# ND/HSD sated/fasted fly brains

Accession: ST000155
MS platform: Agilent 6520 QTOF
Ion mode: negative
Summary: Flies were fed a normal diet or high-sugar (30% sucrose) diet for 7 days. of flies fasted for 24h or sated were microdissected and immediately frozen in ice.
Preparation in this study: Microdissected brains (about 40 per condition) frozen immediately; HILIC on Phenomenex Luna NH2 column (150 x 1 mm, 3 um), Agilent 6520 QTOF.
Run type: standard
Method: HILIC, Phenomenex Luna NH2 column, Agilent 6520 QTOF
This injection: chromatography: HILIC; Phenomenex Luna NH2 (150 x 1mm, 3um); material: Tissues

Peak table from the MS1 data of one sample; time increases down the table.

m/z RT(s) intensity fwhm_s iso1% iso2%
534.934 1281 8.5e2 12 - -
371.867 1281 8.3e2 17 - -
415.869 1281 7.6e2 13 - -
330.906 1281 7.0e2 27 - -
177.043 1281 6.3e2 12 - -
983.998 1281 5.7e2 58 - -
595.787 1282 7.3e2 20 - -
248.973 1282 6.8e2 16 - -
360.978 1282 6.2e2 10 - -
456.967 1283 1.3e3 9 - -
252.924 1283 9.9e2 18 - -
553.823 1283 9.1e2 16 - -
390.864 1283 7.1e2 18 - -
438.957 1283 6.8e2 9 - -
430.974 1283 6.5e2 6 - -
394.952 1283 6.2e2 4 - -
734.769 1283 6.1e2 11 - -
277.023 1283 5.7e2 7 - -
492.797 1283 5.5e2 15 - -
254.954 1283 5.4e2 17 - -
500.839 1284 1.1e3 23 - -
316.975 1284 1.0e3 11 - -
477.843 1284 9.0e2 21 - -
291.084 1284 8.5e2 7 - -
137.027 1284 7.9e2 10 - -
430.968 1284 7.5e2 7 - -
435.088 1284 5.8e2 9 - -
508.941 1284 5.7e2 6 - -
134.971 1285 8.3e2 20 - -
691.971 1285 7.8e2 7 - -
415.876 1285 7.6e2 9 - -
657.794 1285 7.0e2 39 - -
760.764 1285 6.4e2 32 - -
177.038 1285 5.7e2 7 - -
318.888 1286 1.2e3 30 - -
455.832 1286 8.3e2 26 - -
630.791 1286 5.2e2 9 - -
494.940 1286 5.2e2 18 - -
358.880 1287 9.7e2 85 - -
656.791 1287 9.0e2 48 - -
